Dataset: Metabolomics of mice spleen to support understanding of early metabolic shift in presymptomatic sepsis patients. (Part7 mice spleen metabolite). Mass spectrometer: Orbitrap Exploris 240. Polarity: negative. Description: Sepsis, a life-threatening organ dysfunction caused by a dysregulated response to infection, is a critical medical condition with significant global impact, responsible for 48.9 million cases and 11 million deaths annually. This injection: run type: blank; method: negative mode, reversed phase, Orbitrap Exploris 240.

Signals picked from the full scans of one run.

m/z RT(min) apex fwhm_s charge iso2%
749.690 11.26 2.4e4 4 - -
102.934 11.28 8.1e4 28 - -
312.836 11.28 7.1e4 9 - -
201.867 11.28 5.8e4 13 - -
259.872 11.28 5.0e4 16 - -
216.870 11.28 4.7e4 120 - -
235.933 11.28 4.5e4 5 - -
235.827 11.28 4.3e4 16 - -
162.934 11.28 3.6e4 18 - -
142.929 11.28 3.6e4 22 - -
418.846 11.28 3.5e4 7 - -
464.164 11.28 3.5e4 14 - -
248.922 11.28 3.3e4 22 - -
143.914 11.28 3.2e4 10 - -
525.772 11.28 3.1e4 3 - -
266.896 11.28 3.1e4 9 - -
120.908 11.28 2.9e4 4 - -
618.736 11.28 2.5e4 10 - -
748.726 11.28 2.3e4 6 - -
191.932 11.29 4.8e4 5 - -
488.778 11.29 3.6e4 14 - -
166.994 11.29 3.6e4 41 - -
147.942 11.29 3.6e4 14 - -
860.677 11.29 3.4e4 8 - -
181.907 11.29 3.3e4 16 - -
147.935 11.29 3.1e4 45 - -
468.816 11.30 4.2e4 32 - -
414.851 11.30 3.6e4 29 - -
333.864 11.30 2.9e4 7 - -
178.904 11.30 2.8e4 9 - -
591.762 11.30 2.6e4 11 - -
527.808 11.30 2.6e4 7 - -
466.796 11.30 2.5e4 8 - -
305.870 11.31 3.5e4 6 - -
318.891 11.31 2.6e4 5 - -
175.961 11.32 6.1e4 16 - -
673.742 11.32 4.8e4 91 - -
187.873 11.32 3.9e4 17 - -
314.848 11.33 3.3e4 9 - -
184.890 11.33 3.3e4 8 - -
679.706 11.33 3.1e4 7 - -
388.890 11.33 2.6e4 30 - -
397.138 11.34 3.8e4 9 - -
579.814 11.34 2.8e4 16 - -
744.784 11.35 2.6e4 7 - -
594.839 11.36 4.6e4 20 - -
324.908 11.36 3.3e4 8 - -
350.858 11.36 2.5e4 5 - -
217.872 11.36 2.5e4 4 - -
544.818 11.37 3.6e4 11 - -
156.895 11.37 3.4e4 23 - -
483.792 11.37 3.3e4 20 - -
519.778 11.39 4.0e4 11 - -
690.750 11.39 4.0e4 38 - -
327.906 11.39 3.8e4 21 - -
86.947 11.39 3.5e4 9 - -
266.896 11.39 3.5e4 17 - -
159.887 11.40 4.2e4 60 - -
297.925 11.40 4.0e4 37 - -
644.851 11.40 2.4e4 6 - -
417.849 11.41 3.3e4 13 - -
191.946 11.41 3.1e4 15 - -
130.940 11.41 2.6e4 7 - -
159.008 11.41 2.6e4 4 - -
233.890 11.42 3.9e4 46 - -
305.870 11.42 3.4e4 15 - -
489.825 11.42 3.4e4 6 - -
657.717 11.42 2.9e4 5 - -
261.881 11.42 2.8e4 9 - -
472.812 11.42 2.7e4 9 - -
372.901 11.43 3.5e4 23 - -
330.899 11.43 3.1e4 5 - -
464.164 11.43 2.8e4 7 - -
394.817 11.43 2.7e4 15 - -
488.808 11.43 2.4e4 5 - -
630.765 11.44 3.8e4 9 - -
148.939 11.44 3.3e4 15 - -
203.074 11.44 2.9e4 9 - -
129.933 11.45 2.6e4 10 - -
463.890 11.45 2.4e4 5 - -
624.707 11.46 4.3e4 16 - -
517.779 11.46 3.9e4 7 - -
238.858 11.46 3.8e4 7 - -
184.890 11.46 3.7e4 48 - -
320.834 11.46 2.8e4 5 - -
209.919 11.47 4.3e4 11 - -
348.839 11.47 3.7e4 28 - -
192.890 11.47 3.6e4 4 - -
219.951 11.48 8.9e4 5 - -
214.880 11.48 3.2e4 5 - -
328.891 11.50 2.6e4 4 - -
392.893 11.50 2.4e4 5 - -
669.749 11.51 3.6e4 14 - -
308.864 11.51 3.5e4 6 - -
355.850 11.51 3.4e4 6 - -
123.911 11.51 3.1e4 13 - -
130.983 11.51 2.5e4 3 - -
318.891 11.51 2.4e4 6 - -
339.859 11.51 2.3e4 9 - -
191.932 11.52 4.7e4 14 - -
617.767 11.52 4.6e4 9 - -
488.780 11.52 3.6e4 14 - -
204.974 11.52 3.6e4 12 - -
319.889 11.52 3.3e4 8 - -
350.858 11.52 2.8e4 6 - -
378.845 11.52 2.3e4 6 - -
182.902 11.53 4.4e4 54 - -
489.825 11.53 4.1e4 11 - -
175.962 11.54 6.9e4 26 - -
157.863 11.54 3.8e4 29 - -
398.887 11.54 3.1e4 19 - -
402.851 11.54 2.7e4 6 - -
672.780 11.55 4.0e4 29 - -
271.228 11.56 4.0e4 5 - -
276.896 11.56 3.7e4 26 - -
744.785 11.56 3.3e4 7 - -
494.815 11.56 2.9e4 5 - -
117.000 11.56 2.9e4 10 - -
119.033 11.56 2.6e4 5 - -
344.864 11.57 3.3e4 5 - -
238.858 11.57 3.1e4 11 - -
86.947 11.57 3.0e4 6 - -
225.799 11.57 3.0e4 7 - -
230.905 11.57 2.9e4 6 - -
306.908 11.57 2.8e4 7 - -
132.923 11.58 4.8e4 20 - -
452.923 11.58 4.1e4 40 - -
544.818 11.58 3.7e4 9 - -
203.074 11.58 3.6e4 6 - -
488.807 11.58 3.0e4 7 - -
550.799 11.58 2.9e4 19 - -
324.908 11.58 2.8e4 11 - -
493.819 11.58 2.4e4 6 - -
170.833 11.59 4.4e4 17 - -
778.710 11.59 3.8e4 16 - -
236.920 11.59 3.6e4 69 - -
260.902 11.59 3.6e4 55 - -
101.981 11.59 3.5e4 9 - -
766.696 11.59 3.4e4 12 - -
539.826 11.59 3.3e4 10 - -
606.787 11.59 2.9e4 8 - -
219.951 11.60 1.0e5 11 - -
212.921 11.60 5.9e4 12 - -
541.824 11.60 3.9e4 19 - -
251.938 11.60 3.9e4 78 - -
199.851 11.60 3.8e4 7 - -
165.894 11.60 3.7e4 20 - -
142.929 11.60 3.6e4 15 - -
748.726 11.60 2.9e4 7 - -
618.736 11.60 2.7e4 6 - -
611.717 11.62 4.1e4 13 - -
176.949 11.62 4.0e4 71 - -
178.961 11.62 3.9e4 18 - -
372.901 11.62 3.9e4 14 - -
641.777 11.62 3.3e4 7 - -
579.813 11.62 3.3e4 13 - -
450.842 11.62 3.1e4 13 - -
102.934 11.63 8.6e4 6 - -
384.874 11.63 4.6e4 30 - -
519.778 11.63 4.0e4 14 - -
214.926 11.63 3.7e4 11 - -
143.914 11.63 2.6e4 14 - -
129.933 11.63 2.5e4 7 - -
562.777 11.63 2.4e4 5 - -
136.892 11.63 2.4e4 11 - -
263.866 11.64 4.2e4 112 - -
100.953 11.65 3.8e4 13 - -
292.883 11.65 3.1e4 5 - -
141.936 11.65 3.0e4 30 - -
288.936 11.66 4.9e4 45 - -
654.806 11.66 4.4e4 25 - -
130.984 11.66 3.4e4 26 - -
494.816 11.66 3.3e4 5 - -
260.917 11.67 5.0e4 323 - -
339.233 11.67 4.8e4 4 - -
308.864 11.67 3.9e4 7 - -
557.871 11.67 3.6e4 25 - -
318.798 11.67 3.3e4 13 - -
350.858 11.67 3.2e4 4 - -
517.779 11.67 3.1e4 5 - -
616.767 11.67 2.7e4 11 - -
256.867 11.68 4.3e4 55 - -
403.849 11.68 3.0e4 8 - -
128.871 11.68 2.9e4 8 - -
617.767 11.68 2.7e4 8 - -
756.741 11.68 2.6e4 6 - -
344.864 11.68 2.5e4 3 - -
309.857 11.69 4.4e4 41 - -
187.889 11.69 4.2e4 26 - -
464.803 11.69 4.0e4 24 - -
594.838 11.69 3.8e4 23 - -
667.703 11.69 3.1e4 8 - -
275.880 11.69 2.7e4 5 - -
293.179 11.69 2.5e4 7 - -
203.074 11.70 4.3e4 5 - -
154.974 11.70 3.3e4 17 - -
246.908 11.70 3.1e4 9 - -
337.876 11.70 2.4e4 9 - -
582.881 11.71 4.3e4 57 - -
155.897 11.71 4.2e4 7 - -
